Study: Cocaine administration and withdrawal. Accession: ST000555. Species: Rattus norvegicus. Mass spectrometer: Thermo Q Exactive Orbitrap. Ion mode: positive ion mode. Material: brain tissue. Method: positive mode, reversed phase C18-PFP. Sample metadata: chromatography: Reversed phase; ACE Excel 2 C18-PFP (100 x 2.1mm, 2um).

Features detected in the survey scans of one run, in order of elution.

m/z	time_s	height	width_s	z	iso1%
330.0	286	4.5e4	13	-	-
548.4	286	4.1e4	5	-	-
553.0	286	3.8e4	3	-	-
401.4	286	3.8e4	3	-	-
283.0	286	3.3e4	2	-	-
564.3	286	1.4e5	3	1	59
673.4	286	9.8e4	2	1	64
205.0	286	9.7e4	26	-	-
395.4	286	8.8e4	3	-	-
379.2	286	7.6e4	2	-	-
682.2	286	6.8e4	2	1	61
670.1	286	6.0e4	2	1	38
272.2	286	4.7e4	3	-	-
561.2	286	3.9e4	3	-	-
663.1	286	3.8e4	3	-	-
562.9	286	3.8e4	3	-	-
97.9	286	3.6e4	17	-	-
578.9	287	1.1e5	2	1	59
571.6	287	9.6e4	2	1	40
572.4	287	7.5e4	3	1	42
684.1	287	5.5e4	3	-	-
568.8	287	5.4e4	2	1	47
574.3	287	4.3e4	2	-	-
672.0	287	3.8e4	2	-	-
586.4	287	9.5e4	2	-	-
593.7	287	9.3e4	2	-	-
426.0	287	7.1e4	2	1	33
587.4	287	6.9e4	4	-	-
576.4	287	5.0e4	4	1	42
699.8	287	4.6e4	1	1	43
583.5	287	3.7e4	2	-	-
228.2	288	1.5e5	2	-	-
601.1	288	5.2e4	2	-	-
608.2	288	3.7e4	3	-	-
602.3	288	3.6e4	3	-	-
338.0	288	7.3e4	2	1	35
155.1	288	5.4e4	60	-	-
244.2	289	8.2e4	2	-	-
409.2	289	7.3e4	4	1	35
207.0	291	9.4e4	3	-	-
116.2	291	1.4e5	72	-	-
318.2	291	3.7e4	3	-	-
176.1	291	3.4e4	24	-	-
93.1	292	7.9e4	57	-	-
242.1	292	5.6e4	3	-	-
219.1	292	5.8e4	3	-	-
404.2	292	3.4e4	9	-	-
214.2	293	3.8e4	4	-	-
206.2	293	7.4e4	8	-	-
247.2	293	4.3e4	3	-	-
284.1	293	4.3e4	3	-	-
348.1	293	3.7e4	7	-	-
218.1	294	6.1e4	5	-	-
578.7	294	4.0e4	2	-	-
172.3	294	4.9e4	10	-	-
248.1	294	3.9e4	5	-	-
310.2	294	3.7e4	2	-	-
196.8	294	1.3e5	22	-	-
230.2	294	4.3e4	4	-	-
327.0	295	7.1e4	2	-	-
329.1	295	6.9e4	2	-	-
345.9	295	5.8e4	3	-	-
349.1	295	3.5e4	4	-	-
183.2	296	6.9e4	5	-	-
345.2	296	4.4e4	4	-	-
454.4	296	4.2e4	3	1	37
328.2	296	3.3e4	5	-	-
405.5	296	5.8e4	3	1	34
292.1	296	5.7e4	3	-	-
376.9	296	4.8e4	2	1	37
376.0	296	4.0e4	4	-	-
506.1	296	3.8e4	7	-	-
253.1	297	9.2e4	3	-	-
262.9	297	7.6e4	2	-	-
294.0	297	7.0e4	5	-	-
374.9	297	6.1e4	4	-	-
293.1	297	5.1e4	5	-	-
269.3	297	5.0e4	4	-	-
405.2	297	4.4e4	4	-	-
275.1	297	4.0e4	3	-	-
270.1	297	1.1e5	2	-	-
415.3	297	7.1e4	2	-	-
233.2	297	3.8e4	10	-	-
244.1	298	9.9e4	2	-	-
268.1	299	9.7e4	2	-	-
505.7	299	6.3e4	4	-	-
500.3	299	4.8e4	4	-	-
467.4	300	1.2e5	3	-	-
201.0	300	9.7e4	5	-	-
95.4	300	4.9e4	5	-	-
238.1	300	3.6e4	6	-	-
498.1	300	1.1e5	2	1	29
248.0	300	6.6e4	4	-	-
473.4	300	6.2e4	2	1	33
451.2	300	5.9e4	2	-	-
231.2	300	5.3e4	5	-	-
237.2	300	3.9e4	23	-	-
86.6	300	3.9e4	6	-	-
274.2	300	3.8e4	20	-	-
165.0	301	1.4e5	26	-	-
343.3	301	5.6e4	2	-	-
338.2	301	4.9e4	3	-	-
466.2	301	4.3e4	4	-	-
350.2	301	4.3e4	4	-	-
250.1	301	5.9e4	3	-	-
304.1	301	4.9e4	3	-	-
232.1	302	1.2e5	2	-	-
96.1	302	1.1e5	6	-	-
264.0	302	7.9e4	2	-	-
269.0	302	6.3e4	7	-	-
326.5	302	1.2e5	2	-	-
215.1	302	7.8e4	2	-	-
327.6	302	5.2e4	2	-	-
340.3	302	3.5e4	4	-	-
300.1	303	1.6e5	2	1	31
254.2	303	7.7e4	3	-	-
288.1	303	7.3e4	2	-	-
258.1	303	5.1e4	3	-	-
221.2	303	4.7e4	6	-	-
294.1	303	8.6e4	2	-	-
299.2	303	6.7e4	4	-	-
337.3	303	3.7e4	2	-	-
195.1	304	8.4e4	6	-	-
398.4	304	3.8e4	2	-	-
248.1	304	8.0e4	2	-	-
447.0	304	6.7e4	3	1	38
446.3	304	3.9e4	3	-	-
563.5	304	3.3e4	3	-	-
335.2	304	1.2e5	2	-	-
239.2	304	1.1e5	2	-	-
271.2	304	8.9e4	2	-	-
233.4	304	7.9e4	3	-	-
526.2	304	4.9e4	2	-	-
626.8	304	3.4e4	1	1	46
216.3	305	1.0e5	7	-	-
558.3	305	5.2e4	2	-	-
333.3	305	4.8e4	2	-	-
334.0	305	1.6e5	2	-	-
251.1	305	1.2e5	2	-	-
339.2	305	7.7e4	3	-	-
389.2	305	6.1e4	2	-	-
373.3	305	4.3e4	5	-	-
424.4	305	4.3e4	4	-	-
391.2	305	4.1e4	2	-	-
172.3	305	3.4e4	4	-	-
284.1	306	1.3e5	2	-	-
519.9	306	1.1e5	2	1	33
144.6	306	6.4e4	3	-	-
105.0	306	6.2e4	25	-	-
525.4	306	3.7e4	4	-	-
394.3	306	3.3e4	3	-	-
454.2	306	7.1e4	4	-	-
285.2	306	5.3e4	2	-	-
368.4	306	5.2e4	3	-	-
286.2	306	4.7e4	4	-	-
302.1	306	4.3e4	5	-	-
267.2	307	1.1e5	2	-	-
454.0	307	1.0e5	4	-	-
523.3	307	4.9e4	2	-	-
459.4	307	4.7e4	4	-	-
503.0	307	4.0e4	4	-	-
570.1	307	1.2e5	2	1	46
261.4	307	9.2e4	2	-	-
325.2	307	8.4e4	3	-	-
539.5	307	6.4e4	3	-	-
277.2	308	1.1e5	2	-	-
179.3	308	6.3e4	3	-	-
259.2	308	3.8e4	5	-	-
412.0	308	3.3e4	5	-	-
228.3	308	1.1e5	3	-	-
388.2	308	3.5e4	8	-	-
283.2	309	1.6e5	3	-	-
244.1	309	1.4e5	3	-	-
243.1	309	9.3e4	3	-	-
351.3	309	4.4e4	3	-	-
616.3	309	4.2e4	3	-	-
275.2	309	3.8e4	10	-	-
252.3	309	3.4e4	10	-	-
265.2	309	7.2e4	2	-	-
225.2	309	7.0e4	2	-	-
276.1	309	5.1e4	6	-	-
195.1	309	4.2e4	13	-	-
359.3	310	1.4e5	2	1	35
428.4	310	9.5e4	3	1	34
344.0	310	6.7e4	3	-	-
327.3	310	6.1e4	4	-	-
595.3	310	3.6e4	3	-	-
669.2	310	9.0e4	2	1	45
383.1	310	8.3e4	2	-	-
646.1	310	8.0e4	3	-	-
236.2	310	7.1e4	4	-	-
384.1	310	6.0e4	2	-	-
377.3	310	5.6e4	2	-	-
376.2	310	5.1e4	8	-	-
455.3	310	5.0e4	2	-	-
598.2	310	4.6e4	3	-	-
345.3	310	4.6e4	3	-	-
322.3	310	4.0e4	3	-	-
437.2	310	3.9e4	3	-	-
603.3	310	3.5e4	4	-	-
382.2	310	3.4e4	5	-	-
491.3	310	3.3e4	3	-	-
466.3	311	5.2e4	3	-	-
574.1	311	5.1e4	2	-	-
296.1	311	7.0e4	2	-	-
320.1	311	6.9e4	2	1	36
294.1	311	6.0e4	2	-	-
297.2	311	6.0e4	3	-	-
626.3	311	4.1e4	2	1	48
488.4	311	3.5e4	5	-	-
331.3	312	6.8e4	3	-	-
641.7	312	5.8e4	4	-	-
642.3	312	1.0e5	2	1	37
343.1	312	6.7e4	4	-	-
282.3	312	4.0e4	6	-	-
794.4	312	3.7e4	16	-	-
573.2	312	3.6e4	4	-	-
440.3	312	3.5e4	7	-	-
535.1	312	3.5e4	9	-	-
456.5	313	9.6e4	1	1	39
249.2	313	6.7e4	3	-	-
533.8	313	6.2e4	3	-	-
530.3	313	3.9e4	4	-	-
423.2	313	5.2e4	6	-	-
360.0	314	9.2e4	1	-	-
284.0	314	1.4e5	2	-	-
314.1	314	1.1e5	3	1	35
319.3	315	3.4e4	9	-	-
268.1	315	8.0e4	2	-	-
255.1	315	7.7e4	2	-	-
421.3	315	3.7e4	7	-	-
422.4	315	3.3e4	6	-	-
329.3	316	9.3e4	3	-	-
301.3	316	8.4e4	3	-	-
149.1	316	5.2e4	4	-	-
420.1	316	4.4e4	2	-	-
289.1	316	1.0e5	2	-	-
461.3	316	6.7e4	3	1	45
463.3	316	4.0e4	3	-	-
484.5	316	3.8e4	3	-	-
425.3	316	3.3e4	5	-	-
646.0	316	6.7e4	3	-	-
392.4	316	5.2e4	2	1	41
650.9	316	3.8e4	3	-	-
840.7	316	3.4e4	2	-	-
445.3	316	3.3e4	9	-	-
272.0	317	1.2e5	2	-	-
339.3	317	1.2e5	2	1	37
280.1	317	7.2e4	3	-	-
299.2	317	6.6e4	2	-	-
219.3	317	5.2e4	2	-	-
655.9	317	3.5e4	2	-	-
271.2	317	5.5e4	3	-	-
338.1	317	5.1e4	2	-	-
538.2	318	5.5e4	2	-	-
399.3	318	4.5e4	3	-	-
278.4	318	3.6e4	4	-	-
399.2	318	6.3e4	3	-	-
282.5	318	4.3e4	5	-	-
653.2	318	4.3e4	4	-	-
129.2	318	3.5e4	6	-	-
458.2	318	3.5e4	2	-	-
558.7	318	3.4e4	2	1	58
513.9	318	3.4e4	2	-	-
835.6	319	7.6e4	11	-	-
264.2	319	4.5e4	4	-	-
345.3	319	3.6e4	5	-	-
341.2	319	3.3e4	2	-	-
522.9	320	4.0e4	3	-	-
310.2	320	3.9e4	2	-	-
371.2	320	5.2e4	3	-	-
273.2	320	4.8e4	8	-	-
274.2	320	4.6e4	7	-	-
348.1	320	4.0e4	6	-	-
387.9	320	3.8e4	3	-	-
206.2	321	1.4e5	2	-	-
836.6	321	6.6e4	3	-	-
774.5	321	6.3e4	3	-	-
330.2	321	5.4e4	3	-	-
906.1	321	4.4e4	3	1	64
770.5	321	3.6e4	5	-	-
882.0	321	3.5e4	3	-	-
257.0	321	6.5e4	5	-	-
718.3	321	6.4e4	2	1	56
824.5	321	3.4e4	4	1	83
293.2	321	5.6e4	3	-	-
297.3	321	4.5e4	3	-	-
606.3	321	4.1e4	4	-	-
513.5	321	4.0e4	4	-	-
485.2	321	3.8e4	2	-	-
303.3	321	3.7e4	5	-	-
490.3	321	3.3e4	13	-	-
260.1	321	3.3e4	4	-	-
550.8	322	1.4e5	2	1	55
287.3	322	5.9e4	4	-	-
291.1	322	5.3e4	4	-	-
662.4	322	5.2e4	3	1	43
312.3	322	5.1e4	2	-	-
309.3	322	5.0e4	3	-	-
295.3	322	4.6e4	8	-	-
308.2	322	4.4e4	5	-	-
316.1	322	4.0e4	4	-	-
160.4	322	4.0e4	6	-	-
390.1	322	3.7e4	6	-	-
352.2	322	3.5e4	3	-	-
612.7	322	3.5e4	2	-	-
523.4	322	3.4e4	2	-	-
620.5	322	3.3e4	4	-	-
360.1	322	3.3e4	4	-	-
400.3	322	4.6e4	2	-	-
637.4	323	1.1e5	7	-	-
488.2	323	5.8e4	2	1	48
444.3	323	5.1e4	2	-	-
532.3	323	4.8e4	2	-	-
576.3	323	3.4e4	5	-	-
564.4	323	9.4e4	3	1	28
236.3	323	7.1e4	2	-	-
254.3	323	4.6e4	4	-	-
611.5	323	3.4e4	11	-	-
500.2	323	1.2e5	2	-	-
522.2	323	1.0e5	2	1	41
533.5	323	9.4e4	2	1	50
501.3	323	6.8e4	2	-	-
535.4	323	6.0e4	3	-	-
550.0	323	5.2e4	2	-	-
548.2	323	4.9e4	3	-	-
495.2	323	4.3e4	3	-	-
621.0	323	4.0e4	3	-	-
228.3	323	3.9e4	5	-	-
491.4	323	3.5e4	8	-	-
492.1	324	1.5e5	2	1	42
244.2	324	9.0e4	2	-	-
628.6	324	3.8e4	4	-	-
464.4	324	3.6e4	5	-	-
587.1	324	3.3e4	4	-	-
518.4	324	6.4e4	3	-	-
614.4	324	5.8e4	2	-	-
498.3	324	4.4e4	10	-	-
476.3	325	5.5e4	2	-	-
536.2	325	5.4e4	3	-	-
378.3	325	6.9e4	5	-	-
369.2	325	5.9e4	2	-	-
612.4	325	4.6e4	2	-	-
768.9	325	4.0e4	2	-	-
536.0	325	3.9e4	6	-	-
791.1	325	3.7e4	3	-	-
613.4	325	3.5e4	3	-	-
636.3	326	1.5e5	4	-	-
368.2	326	1.1e5	2	-	-
373.4	326	6.2e4	2	-	-
444.1	326	5.4e4	3	-	-
302.2	326	4.7e4	4	-	-
304.1	326	4.4e4	2	-	-
275.0	326	4.3e4	2	-	-
538.2	326	4.2e4	4	-	-
905.8	326	4.1e4	6	1	62
572.7	326	3.8e4	3	-	-
903.6	326	3.7e4	8	-	-
216.3	326	3.3e4	5	-	-
516.3	326	1.1e5	2	1	46
316.2	326	8.6e4	3	-	-
474.4	326	6.0e4	2	1	51
822.5	326	5.5e4	3	1	50
537.4	326	5.1e4	4	-	-
684.3	326	4.7e4	3	-	-
379.3	326	4.2e4	3	-	-
728.3	326	3.4e4	3	-	-
318.2	326	1.3e5	4	1	30
101.2	326	1.1e5	5	-	-
96.0	326	5.6e4	6	-	-
104.4	326	5.4e4	4	-	-
719.5	326	5.0e4	2	1	53
317.3	326	4.8e4	4	-	-
274.3	326	4.3e4	9	-	-
385.3	326	3.9e4	2	-	-
201.0	326	3.9e4	4	-	-
480.4	326	3.8e4	5	-	-
426.3	326	3.6e4	10	-	-
815.6	326	3.6e4	4	-	-
640.3	327	1.3e5	2	1	52
714.2	327	1.0e5	2	1	47
678.5	327	6.6e4	3	1	65
722.5	327	6.1e4	3	1	49
811.8	327	5.5e4	4	-	-
766.6	327	4.7e4	2	-	-
607.7	327	4.1e4	4	-	-
634.4	327	9.3e4	2	1	58
768.5	327	5.6e4	5	-	-
546.4	328	1.1e5	2	1	39
590.4	328	8.9e4	2	1	46
566.4	328	8.5e4	2	1	56
639.4	328	5.0e4	5	-	-
415.4	328	4.2e4	4	-	-
551.5	328	3.8e4	2	-	-
552.4	328	3.4e4	5	-	-
458.3	328	8.4e4	3	1	43
463.4	328	4.1e4	2	-	-
419.4	328	4.0e4	5	-	-
278.1	328	3.7e4	2	-	-
542.4	328	1.1e5	3	-	-
